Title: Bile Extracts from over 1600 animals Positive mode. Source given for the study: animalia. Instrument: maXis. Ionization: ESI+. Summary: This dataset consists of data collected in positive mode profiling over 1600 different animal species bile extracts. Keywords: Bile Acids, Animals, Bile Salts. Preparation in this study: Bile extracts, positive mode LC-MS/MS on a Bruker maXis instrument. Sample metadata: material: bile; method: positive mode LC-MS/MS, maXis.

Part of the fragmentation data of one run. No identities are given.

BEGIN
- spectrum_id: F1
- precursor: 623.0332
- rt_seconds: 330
mass/charge|Abund
623.032|100.0
558.017|29.5
541.010|12.2
540.006|97.1
478.986|4.6
477.988|37.0
475.991|21.1
457.983|6.7
455.987|18.9
415.971|13.1
413.977|14.8
393.968|21.7
353.956|5.2
351.960|8.0
331.954|11.3
290.928|4.6
289.941|6.2
269.938|5.6
END

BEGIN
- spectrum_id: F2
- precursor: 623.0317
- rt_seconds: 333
mass/charge|Abund
623.031|89.8
558.018|30.6
541.006|13.9
540.005|100.0
478.983|4.7
477.990|36.8
475.994|24.9
457.985|6.0
455.987|19.0
415.971|14.0
413.976|14.3
393.971|25.9
353.957|6.1
351.959|8.1
331.954|11.7
291.939|4.7
290.926|4.5
289.946|5.8
END

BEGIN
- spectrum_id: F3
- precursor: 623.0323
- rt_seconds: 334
mass/charge|Abund
623.033|96.2
558.017|33.4
541.012|9.7
540.006|100.0
478.994|5.2
477.990|42.0
475.995|23.1
457.983|6.3
455.987|20.2
415.971|15.5
413.976|14.3
393.970|22.6
373.963|5.6
351.958|6.7
331.955|13.4
329.956|5.1
290.926|6.3
289.942|8.0
END

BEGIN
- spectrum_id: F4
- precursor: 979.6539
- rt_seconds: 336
mass/charge|Abund
497.313|9.1
496.316|26.9
495.313|100.0
479.300|9.1
478.305|22.9
477.301|66.9
416.355|13.0
415.356|47.4
414.309|16.0
413.303|64.6
398.350|17.5
397.343|51.8
396.297|20.4
395.293|62.3
380.342|9.4
379.335|39.7
255.211|14.3
237.079|16.1
END

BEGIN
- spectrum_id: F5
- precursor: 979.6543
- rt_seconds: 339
mass/charge|Abund
497.311|7.4
496.316|24.9
495.311|77.3
479.305|9.9
478.305|33.7
477.301|100.0
473.358|5.7
416.358|5.5
415.355|16.6
414.307|8.0
413.302|23.6
397.343|7.7
396.295|7.1
395.293|22.3
379.334|5.4
END

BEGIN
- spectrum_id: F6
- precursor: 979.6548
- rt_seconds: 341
mass/charge|Abund
531.341|3.2
497.311|8.6
496.316|28.3
495.312|83.3
493.295|3.5
479.301|8.9
478.306|34.1
477.301|100.0
471.307|4.2
416.356|5.0
415.354|18.5
414.308|10.6
413.302|33.8
397.343|7.1
396.297|10.4
395.292|30.6
379.332|4.9
END

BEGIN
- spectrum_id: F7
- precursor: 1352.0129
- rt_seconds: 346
mass/charge|Abund
903.682|3.4
902.679|11.5
901.676|19.5
900.664|6.3
899.660|9.5
884.669|3.5
883.666|6.2
881.652|3.3
433.329|3.4
417.326|4.6
416.322|29.6
415.318|100.0
414.306|11.6
413.303|32.8
398.312|8.5
397.308|27.3
396.296|3.2
395.293|10.4
END

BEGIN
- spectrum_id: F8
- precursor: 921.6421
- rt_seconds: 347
mass/charge|Abund
474.324|3.7
473.319|17.5
472.309|29.8
471.306|100.0
END

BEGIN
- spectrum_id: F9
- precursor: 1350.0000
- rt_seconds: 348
mass/charge|Abund
901.675|5.9
900.667|5.1
899.661|8.6
898.659|3.1
897.649|3.3
881.653|3.5
431.317|7.2
417.326|4.0
416.320|20.7
415.319|81.5
414.306|35.5
413.303|100.0
398.311|6.8
397.308|22.4
396.297|9.4
395.292|33.3
END

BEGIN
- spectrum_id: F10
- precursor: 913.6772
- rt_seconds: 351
mass/charge|Abund
429.333|27.3
428.322|22.8
427.320|76.7
415.319|61.1
414.307|24.2
413.303|78.1
411.324|36.1
410.312|23.9
409.308|78.3
398.311|23.1
397.308|83.3
396.296|33.4
395.293|100.0
273.220|35.1
271.205|17.5
255.210|52.4
253.195|18.3
155.108|24.6
END

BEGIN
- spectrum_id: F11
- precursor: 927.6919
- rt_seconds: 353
mass/charge|Abund
441.336|4.9
430.338|19.8
429.334|74.3
428.323|13.5
427.319|40.4
423.326|10.5
413.307|6.7
412.328|26.4
411.324|100.0
410.313|12.6
409.309|41.3
395.291|5.6
273.221|18.6
271.205|9.2
256.214|5.1
255.210|24.2
253.196|9.5
155.108|12.1
END

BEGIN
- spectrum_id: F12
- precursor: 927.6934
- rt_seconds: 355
mass/charge|Abund
441.335|30.8
430.336|19.5
429.334|75.8
428.323|23.6
427.319|70.9
424.325|28.4
423.324|75.6
413.304|19.9
412.327|25.5
411.323|100.0
410.313|23.8
409.309|87.5
395.293|21.5
273.220|32.0
271.206|15.9
255.211|46.2
253.194|19.0
155.108|23.9
END

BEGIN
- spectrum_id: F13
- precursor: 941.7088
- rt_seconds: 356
mass/charge|Abund
499.336|5.9
496.338|12.8
494.383|8.0
473.321|5.0
459.346|4.6
442.342|14.3
441.334|44.7
429.336|12.5
427.319|16.1
425.333|5.5
424.328|33.7
423.324|100.0
411.326|12.7
409.309|15.6
313.215|4.9
273.220|6.1
255.212|9.2
253.195|7.5
END

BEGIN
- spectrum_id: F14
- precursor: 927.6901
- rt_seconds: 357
mass/charge|Abund
499.337|24.4
471.308|24.1
467.273|26.8
441.333|41.3
429.334|73.1
428.322|25.2
427.318|86.0
424.327|28.5
423.322|85.3
413.303|56.6
412.326|30.0
411.323|97.4
410.311|30.3
409.308|100.0
395.292|60.4
273.222|34.1
255.210|59.5
155.108|34.8
END

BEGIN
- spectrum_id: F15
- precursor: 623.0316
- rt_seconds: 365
mass/charge|Abund
623.032|90.3
558.016|31.0
541.009|14.0
540.007|100.0
478.989|5.9
477.988|38.2
475.995|23.9
457.984|5.4
455.987|20.3
415.974|11.5
413.976|13.2
395.964|6.6
393.972|18.7
351.961|8.1
331.953|14.1
290.927|5.7
289.943|6.5
184.073|6.6
END

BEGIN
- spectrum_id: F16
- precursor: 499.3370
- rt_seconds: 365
mass/charge|Abund
499.339|100.0
497.321|3.6
496.332|0.6
496.291|0.5
481.310|0.6
479.298|0.5
457.345|0.6
423.326|1.1
423.292|0.8
255.213|1.3
253.196|0.8
227.181|1.0
185.077|1.2
184.074|8.6
147.121|0.8
125.000|0.8
104.110|0.7
104.099|0.7
END

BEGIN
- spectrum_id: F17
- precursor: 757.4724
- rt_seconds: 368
mass/charge|Abund
757.471|100.0
755.466|1.4
500.337|0.7
499.339|2.3
485.329|1.4
472.316|0.5
471.298|0.9
457.334|0.5
455.312|0.7
441.331|0.8
425.326|0.7
424.329|0.8
423.321|2.3
271.202|0.6
255.207|1.3
184.075|4.6
184.050|1.1
169.113|0.6
END

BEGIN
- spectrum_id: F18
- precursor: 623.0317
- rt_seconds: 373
mass/charge|Abund
623.033|88.1
558.017|29.7
541.011|13.7
540.005|100.0
477.987|40.9
475.990|20.9
457.980|8.2
455.989|19.7
415.971|12.2
413.977|14.7
395.974|5.2
393.972|19.6
353.954|6.1
351.961|7.3
333.943|4.9
331.952|12.8
289.940|7.4
184.074|6.1
END

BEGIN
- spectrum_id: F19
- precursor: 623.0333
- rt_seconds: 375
mass/charge|Abund
623.032|87.5
558.017|32.4
541.010|15.4
540.007|100.0
477.986|33.4
475.993|22.5
457.983|7.3
455.986|22.4
415.972|12.3
413.977|15.8
393.971|20.7
373.957|5.5
351.952|7.5
331.951|11.2
329.962|5.0
290.925|4.7
289.942|7.7
184.074|6.1
END

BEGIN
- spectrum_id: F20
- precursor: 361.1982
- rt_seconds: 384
mass/charge|Abund
361.199|100.0
318.262|9.2
305.224|10.7
301.138|15.4
279.194|7.6
255.211|8.1
253.196|13.0
253.178|7.9
251.178|8.1
249.157|5.8
245.148|7.8
245.102|6.1
185.078|9.6
157.018|10.2
139.004|17.6
129.050|6.6
129.020|48.3
95.090|7.1
END

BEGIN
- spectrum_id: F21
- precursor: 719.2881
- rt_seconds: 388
mass/charge|Abund
719.283|21.1
499.334|7.0
498.327|36.3
497.323|100.0
475.343|5.9
469.292|7.0
246.947|6.0
244.952|8.0
184.073|17.3
139.075|3.7
END

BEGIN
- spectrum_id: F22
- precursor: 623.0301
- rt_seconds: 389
mass/charge|Abund
623.032|92.2
558.017|31.9
541.008|12.4
540.004|100.0
478.982|6.1
477.991|36.3
475.995|26.1
455.986|20.1
415.972|15.7
413.976|14.9
395.968|5.5
393.972|14.8
351.962|10.7
333.950|5.0
331.955|10.0
289.944|6.4
287.946|5.1
184.074|7.8
END

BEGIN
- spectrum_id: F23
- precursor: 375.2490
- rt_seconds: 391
mass/charge|Abund
375.250|100.0
373.297|3.0
373.225|2.8
305.244|3.2
249.108|4.0
223.096|2.4
202.113|2.6
199.154|2.7
184.073|3.4
150.031|3.3
149.024|2.9
139.008|2.6
END

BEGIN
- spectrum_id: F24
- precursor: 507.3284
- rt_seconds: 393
mass/charge|Abund
507.328|100.0
505.467|2.1
505.384|2.1
505.343|2.4
395.282|4.0
381.193|3.3
313.270|2.0
253.192|4.5
247.133|2.1
243.118|3.2
211.151|2.2
199.097|2.2
184.075|67.7
127.035|2.8
125.000|16.2
105.108|2.1
104.108|41.7
104.072|2.4
END

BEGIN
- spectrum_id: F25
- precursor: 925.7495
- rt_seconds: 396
mass/charge|Abund
428.358|16.5
427.354|51.9
411.350|4.7
410.348|31.8
409.344|100.0
253.196|3.2
END

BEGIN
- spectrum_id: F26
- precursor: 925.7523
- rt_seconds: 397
mass/charge|Abund
428.359|13.3
427.356|49.9
411.353|5.7
410.348|31.7
409.345|100.0
299.238|4.5
281.228|5.8
253.195|3.9
END

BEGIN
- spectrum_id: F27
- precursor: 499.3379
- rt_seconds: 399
mass/charge|Abund
499.339|100.0
497.365|5.0
497.322|4.4
497.273|2.7
433.153|1.6
425.334|2.1
327.154|1.4
291.020|1.4
185.065|2.6
184.073|7.9
171.120|2.0
169.137|1.4
159.115|2.0
157.108|1.4
149.084|1.5
125.097|1.5
123.119|1.4
121.107|1.4
END

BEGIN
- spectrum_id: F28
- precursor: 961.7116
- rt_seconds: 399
mass/charge|Abund
503.368|3.0
501.347|14.1
500.342|27.3
499.337|100.0
485.338|3.9
END

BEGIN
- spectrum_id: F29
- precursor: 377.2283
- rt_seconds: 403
mass/charge|Abund
377.224|100.0
373.229|4.0
363.304|7.8
307.240|3.7
293.226|3.5
276.104|3.0
253.205|7.0
253.172|5.5
251.179|7.0
237.178|3.4
220.098|3.7
215.173|4.2
211.145|4.2
185.132|3.1
163.151|3.6
151.147|3.7
145.104|5.7
109.105|13.7
END

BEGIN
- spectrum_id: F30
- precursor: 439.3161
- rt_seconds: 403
mass/charge|Abund
439.314|100.0
437.319|2.2
437.273|1.5
423.327|1.4
347.192|1.3
281.217|1.2
254.199|0.8
253.195|1.5
225.161|0.9
223.154|1.1
211.144|1.2
185.134|0.9
159.119|1.0
157.097|1.0
131.082|1.3
121.090|0.9
110.100|1.0
109.102|2.5
END

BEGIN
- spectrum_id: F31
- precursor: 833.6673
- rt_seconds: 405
mass/charge|Abund
399.323|9.1
382.318|18.3
381.314|57.4
364.306|29.3
363.302|100.0
309.263|5.0
281.225|9.3
272.205|9.6
271.205|56.8
256.213|4.2
255.210|16.8
254.199|8.2
253.194|39.7
251.180|6.3
227.182|4.4
184.072|5.1
110.108|6.0
109.102|75.7
END

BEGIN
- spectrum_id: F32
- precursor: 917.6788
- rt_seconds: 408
mass/charge|Abund
515.363|12.4
514.353|26.8
513.355|57.1
513.305|12.8
502.354|35.3
501.353|100.0
501.286|23.3
500.341|10.2
499.336|31.4
498.372|9.3
498.317|8.3
497.336|7.0
471.301|7.4
426.224|12.7
425.214|39.4
395.295|7.0
271.206|9.7
184.075|14.3
END

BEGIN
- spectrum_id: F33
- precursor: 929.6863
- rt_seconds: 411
mass/charge|Abund
527.334|3.4
515.359|12.4
514.355|30.3
514.288|5.7
513.354|100.0
513.223|3.4
512.331|3.1
511.331|4.5
425.216|8.1
395.286|4.3
281.225|6.7
271.204|4.1
255.204|3.1
184.074|8.6
END

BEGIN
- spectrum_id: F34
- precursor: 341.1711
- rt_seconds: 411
mass/charge|Abund
341.170|24.9
339.298|5.7
293.252|5.1
263.077|6.2
254.187|4.6
246.082|38.0
245.078|100.0
240.236|5.0
235.066|4.6
227.179|6.8
213.168|4.9
187.116|4.4
171.010|12.9
145.095|4.3
135.075|8.1
125.043|4.3
109.101|4.8
95.091|4.4
END

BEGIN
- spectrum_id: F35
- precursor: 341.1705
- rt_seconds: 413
mass/charge|Abund
341.171|17.3
246.081|17.8
245.078|100.0
171.005|8.4
END

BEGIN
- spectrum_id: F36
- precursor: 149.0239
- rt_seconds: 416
mass/charge|Abund
149.025|73.3
122.032|15.1
121.031|100.0
120.997|4.4
112.046|4.8
109.025|8.4
97.037|4.8
END

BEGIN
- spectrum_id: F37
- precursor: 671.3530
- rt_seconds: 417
mass/charge|Abund
355.183|3.1
354.174|24.5
353.170|100.0
351.250|4.3
342.172|9.5
341.171|56.9
272.097|7.3
271.093|46.4
246.079|4.1
245.079|41.9
189.015|35.7
171.005|6.0
END

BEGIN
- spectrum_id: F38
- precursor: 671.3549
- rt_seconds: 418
mass/charge|Abund
355.176|4.8
354.175|22.9
353.170|100.0
351.247|6.2
342.170|9.2
341.168|60.4
272.099|6.8
271.092|47.5
246.076|4.7
245.078|38.7
189.016|34.7
171.004|4.8
END

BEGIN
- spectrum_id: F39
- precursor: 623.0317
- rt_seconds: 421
mass/charge|Abund
623.034|97.6
558.017|36.7
541.005|12.3
540.005|100.0
478.982|9.6
477.991|41.3
475.995|24.7
457.986|7.2
455.988|24.2
415.972|15.1
413.977|20.8
393.972|24.5
351.960|12.1
341.172|10.5
331.951|12.7
307.224|7.4
289.939|7.1
245.077|10.1
END

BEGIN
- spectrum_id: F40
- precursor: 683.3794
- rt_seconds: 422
mass/charge|Abund
681.475|12.5
681.388|7.2
425.218|10.5
368.261|7.5
367.281|53.6
366.302|8.9
366.202|11.2
365.258|27.7
365.189|41.0
363.257|15.6
363.213|6.9
342.176|21.7
342.135|10.1
341.170|100.0
341.118|9.9
246.083|7.8
245.079|52.0
184.071|31.4
END

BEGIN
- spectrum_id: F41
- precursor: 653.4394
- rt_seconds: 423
mass/charge|Abund
343.162|3.5
342.168|16.1
341.171|100.0
336.261|9.5
336.232|3.2
335.254|53.3
335.169|4.0
333.226|7.0
332.228|20.9
331.223|34.2
246.082|9.2
245.077|60.4
184.070|8.6
149.028|5.4
END

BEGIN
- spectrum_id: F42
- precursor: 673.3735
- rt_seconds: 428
mass/charge|Abund
365.262|3.7
356.192|8.2
355.187|40.3
343.175|4.3
342.172|9.1
341.170|39.3
246.081|13.8
245.078|100.0
245.020|3.2
184.074|4.4
END

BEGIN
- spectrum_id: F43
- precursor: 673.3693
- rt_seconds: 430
mass/charge|Abund
356.189|12.4
355.183|41.5
342.176|9.3
341.172|40.9
286.106|4.4
246.083|11.1
245.077|100.0
184.073|3.6
171.005|5.5
END

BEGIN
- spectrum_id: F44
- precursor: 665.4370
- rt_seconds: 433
mass/charge|Abund
356.188|4.5
355.185|34.9
345.238|3.1
335.247|4.0
334.239|21.0
333.237|100.0
332.222|3.9
331.221|7.2
246.083|3.9
245.078|31.1
184.074|6.5
END

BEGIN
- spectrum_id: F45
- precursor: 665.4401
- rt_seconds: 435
mass/charge|Abund
356.194|9.3
355.186|27.7
349.270|4.2
345.234|16.0
341.176|4.7
335.249|3.4
334.243|23.1
333.237|100.0
331.227|6.0
246.083|4.8
245.080|34.1
184.069|6.4
END

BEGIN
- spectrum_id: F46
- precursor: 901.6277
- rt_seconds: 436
mass/charge|Abund
901.617|100.0
847.641|9.4
829.628|12.3
827.614|11.0
812.631|8.4
811.634|19.9
810.614|13.0
809.616|13.2
794.605|8.2
793.614|18.9
791.600|8.1
775.599|8.1
397.304|11.8
395.295|15.7
379.297|15.1
377.278|7.7
253.195|11.8
184.073|8.7
END

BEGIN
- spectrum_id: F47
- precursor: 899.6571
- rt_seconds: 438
mass/charge|Abund
845.628|52.2
827.629|75.3
811.598|44.9
810.612|75.1
809.611|96.5
793.610|59.1
792.599|55.1
791.591|100.0
775.600|56.5
774.604|46.2
773.591|75.4
413.300|44.6
397.303|87.4
395.294|78.9
379.299|99.5
377.281|45.6
361.290|42.7
253.189|63.6
END

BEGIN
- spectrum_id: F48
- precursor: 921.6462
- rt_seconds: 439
mass/charge|Abund
921.642|100.0
919.616|20.9
918.668|9.1
918.605|5.1
871.676|5.5
461.320|5.7
439.305|6.5
433.242|5.3
411.295|7.3
397.282|6.2
395.295|5.4
375.258|5.1
281.225|5.4
271.204|11.6
255.207|5.1
251.185|5.6
204.087|5.1
184.074|12.1
END

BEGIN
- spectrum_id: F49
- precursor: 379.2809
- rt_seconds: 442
mass/charge|Abund
377.265|47.8
377.204|51.1
304.243|38.6
285.118|40.2
245.097|36.4
237.214|46.2
237.182|49.5
236.239|41.9
199.142|43.5
189.016|100.0
184.070|58.2
136.119|53.3
135.064|36.4
121.099|40.8
116.068|37.0
105.067|54.4
105.038|39.7
END

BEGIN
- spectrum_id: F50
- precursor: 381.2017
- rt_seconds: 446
mass/charge|Abund
381.202|13.2
379.242|3.5
286.113|4.3
285.108|35.8
190.018|10.7
189.016|100.0
184.073|7.0
END

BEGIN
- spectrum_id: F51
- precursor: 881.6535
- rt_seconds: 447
mass/charge|Abund
829.631|19.2
413.306|20.6
397.310|79.1
396.293|23.3
395.295|43.5
381.318|24.1
380.306|20.7
379.297|100.0
379.250|17.5
363.303|31.0
362.295|25.8
361.288|66.0
271.203|16.4
255.207|30.5
254.201|16.9
253.199|27.2
253.179|17.8
184.074|51.8
END

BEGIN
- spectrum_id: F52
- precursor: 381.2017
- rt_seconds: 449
mass/charge|Abund
381.201|13.6
286.112|5.1
285.109|36.9
190.020|8.3
189.016|100.0
171.005|4.6
END

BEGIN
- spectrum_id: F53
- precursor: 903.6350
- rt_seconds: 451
mass/charge|Abund
903.634|100.0
901.626|1.5
472.307|0.5
471.308|1.4
398.311|0.5
380.301|0.6
379.290|0.7
END

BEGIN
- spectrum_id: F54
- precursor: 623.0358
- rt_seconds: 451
mass/charge|Abund
623.033|100.0
558.015|29.4
541.012|16.7
540.006|95.7
478.977|6.2
477.989|34.9
475.993|24.2
457.987|7.3
455.985|20.1
415.972|16.8
413.974|16.4
393.970|23.4
351.961|11.9
331.949|7.9
329.960|6.3
289.943|6.9
269.936|6.4
184.074|6.4
END

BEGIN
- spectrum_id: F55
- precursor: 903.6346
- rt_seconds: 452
mass/charge|Abund
903.634|100.0
901.599|1.7
471.310|1.2
471.273|0.7
399.322|0.6
397.298|0.6
395.296|0.7
381.302|0.5
380.314|0.6
379.302|0.8
253.187|0.5
184.070|0.5
END

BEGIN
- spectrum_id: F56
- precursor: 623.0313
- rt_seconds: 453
mass/charge|Abund
623.033|95.3
558.018|28.6
541.006|12.1
540.006|100.0
477.987|38.5
475.994|24.5
457.985|5.0
455.988|20.6
415.972|12.0
413.976|11.6
393.971|19.2
373.965|5.1
353.956|8.4
351.952|5.7
331.952|9.5
290.929|5.7
289.947|5.2
269.937|5.8
END

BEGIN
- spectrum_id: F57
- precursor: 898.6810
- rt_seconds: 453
mass/charge|Abund
827.618|22.5
809.596|27.0
792.608|15.9
415.314|17.4
413.287|28.8
398.316|26.0
397.305|63.2
396.295|16.5
395.299|47.5
381.320|21.0
380.308|19.9
379.299|100.0
361.286|68.9
297.225|20.2
271.202|22.5
255.207|19.9
253.196|21.3
184.074|17.6
END

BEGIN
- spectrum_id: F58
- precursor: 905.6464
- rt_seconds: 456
mass/charge|Abund
905.648|100.0
903.635|45.5
902.614|4.6
901.620|2.5
471.313|1.9
END

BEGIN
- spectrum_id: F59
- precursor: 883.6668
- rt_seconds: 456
mass/charge|Abund
811.632|17.8
794.621|9.9
793.610|18.2
776.609|10.2
775.604|20.7
757.591|18.3
415.315|24.4
413.302|14.7
398.315|22.2
397.310|81.1
395.294|19.9
380.300|29.0
379.297|100.0
362.290|20.2
361.288|72.9
255.210|18.4
253.194|38.7
251.180|16.8
END

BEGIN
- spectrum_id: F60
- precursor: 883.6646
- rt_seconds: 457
mass/charge|Abund
811.627|13.7
793.604|15.9
775.595|14.0
757.583|14.2
415.317|23.8
413.302|13.1
398.308|21.7
397.309|78.9
395.294|24.7
381.310|14.9
380.299|34.9
379.298|100.0
362.289|23.0
361.288|84.3
271.204|14.2
255.208|15.2
253.193|38.3
251.176|18.8
END

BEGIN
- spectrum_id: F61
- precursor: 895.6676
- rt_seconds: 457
mass/charge|Abund
823.620|12.9
805.616|9.2
427.318|23.3
415.318|11.3
409.311|29.5
398.308|14.5
397.307|51.9
380.302|27.2
379.297|100.0
362.292|18.6
361.287|64.3
297.220|9.8
273.223|11.3
271.203|28.2
255.209|34.1
254.198|10.3
253.196|40.0
251.179|17.6
END

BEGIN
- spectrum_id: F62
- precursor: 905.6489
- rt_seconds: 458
mass/charge|Abund
905.647|100.0
903.636|62.5
903.417|2.2
902.618|7.4
901.626|8.5
901.567|3.3
184.074|4.0
END

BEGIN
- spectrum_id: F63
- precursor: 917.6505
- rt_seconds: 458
mass/charge|Abund
917.650|100.0
915.620|5.3
862.663|0.9
825.650|0.9
825.489|0.9
824.622|0.9
807.597|1.0
485.311|1.2
471.313|1.1
397.305|1.7
380.295|1.3
377.311|1.0
361.297|1.1
277.199|1.0
254.201|0.9
253.202|0.9
199.148|1.0
184.073|2.5
END

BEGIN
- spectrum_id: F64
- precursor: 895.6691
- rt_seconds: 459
mass/charge|Abund
824.624|11.4
805.609|9.7
427.319|27.5
409.305|22.9
398.304|13.1
397.308|50.2
381.308|9.1
380.302|23.4
379.298|100.0
362.294|11.1
361.290|55.1
297.223|11.6
281.224|8.4
279.210|11.5
271.205|29.5
255.209|23.8
254.198|11.7
253.193|33.3
END

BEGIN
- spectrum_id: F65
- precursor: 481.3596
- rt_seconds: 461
mass/charge|Abund
481.363|100.0
479.347|7.7
479.311|8.4
479.275|5.2
445.381|3.6
398.299|3.6
339.228|3.5
275.993|3.6
221.111|4.7
189.098|3.8
184.074|8.2
179.144|4.9
166.096|3.9
163.142|4.4
145.117|3.6
137.124|3.6
123.116|4.2
107.089|5.1
END

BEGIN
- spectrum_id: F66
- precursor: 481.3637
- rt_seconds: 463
mass/charge|Abund
481.362|100.0
479.333|17.7
479.298|8.1
479.240|7.9
293.243|5.3
280.254|5.9
242.226|6.3
226.171|5.2
202.202|5.4
197.106|8.6
184.082|6.5
184.060|8.6
151.086|5.2
128.026|6.0
123.117|5.9
105.072|8.1
END

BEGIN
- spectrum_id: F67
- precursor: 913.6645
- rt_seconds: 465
mass/charge|Abund
911.645|50.4
910.659|40.8
859.647|38.6
825.639|42.3
824.607|43.1
823.617|43.6
807.577|33.1
805.611|73.0
413.286|44.0
412.295|65.2
411.291|85.2
410.317|41.2
395.296|87.5
393.283|100.0
391.302|42.5
253.188|41.0
241.194|32.7
184.077|32.3
END

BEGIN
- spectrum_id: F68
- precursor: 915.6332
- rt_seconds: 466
mass/charge|Abund
915.636|100.0
842.628|6.3
841.632|7.2
825.634|6.9
823.630|6.6
807.573|5.7
805.614|8.0
787.602|8.1
427.318|6.5
413.309|7.1
411.323|9.8
411.286|14.6
395.292|10.3
393.312|10.3
393.275|9.6
271.206|9.8
253.200|11.4
184.073|9.1
END

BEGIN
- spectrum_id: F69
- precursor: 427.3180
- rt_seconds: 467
mass/charge|Abund
427.315|100.0
425.307|14.1
425.156|8.1
411.325|5.5
386.234|15.1
385.239|19.1
365.192|7.1
281.126|6.9
254.187|6.6
221.148|7.8
213.166|8.0
207.061|8.6
185.135|6.4
184.070|13.4
179.194|6.6
169.106|6.4
159.125|7.4
135.108|5.3
END

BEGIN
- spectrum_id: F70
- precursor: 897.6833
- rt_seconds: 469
mass/charge|Abund
843.653|31.5
825.650|47.1
807.628|42.7
790.614|29.0
789.612|36.6
411.326|36.3
409.307|32.8
397.309|30.5
395.292|32.8
393.309|39.3
382.317|41.6
381.313|83.4
379.298|77.3
375.302|40.5
363.298|61.9
361.288|52.8
271.205|100.0
253.195|77.3
END

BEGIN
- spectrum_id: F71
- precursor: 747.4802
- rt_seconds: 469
mass/charge|Abund
386.238|23.8
385.233|100.0
287.124|5.6
184.074|32.0
END

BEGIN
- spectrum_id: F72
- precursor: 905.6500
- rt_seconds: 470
mass/charge|Abund
905.651|100.0
903.634|7.6
903.482|0.8
902.629|0.5
777.626|0.6
381.309|0.6
184.072|0.7
END

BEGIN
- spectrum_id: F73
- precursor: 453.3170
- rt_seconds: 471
mass/charge|Abund
453.319|100.0
451.353|11.2
451.301|5.3
450.353|5.6
450.307|6.6
413.183|7.1
397.215|5.2
391.330|5.5
390.320|5.4
385.235|5.7
385.209|6.4
329.169|5.5
253.190|5.8
251.175|8.1
227.170|7.0
189.097|5.3
151.076|5.3
149.120|5.0
END

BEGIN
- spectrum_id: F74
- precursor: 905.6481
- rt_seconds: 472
mass/charge|Abund
905.649|100.0
903.631|12.6
902.625|2.1
901.626|2.6
835.663|2.0
819.622|1.5
778.614|1.4
543.381|2.0
437.291|1.6
399.326|1.4
397.323|1.5
395.307|1.4
363.299|1.6
363.250|1.4
271.202|2.0
269.197|1.5
255.212|2.3
184.076|5.2
END
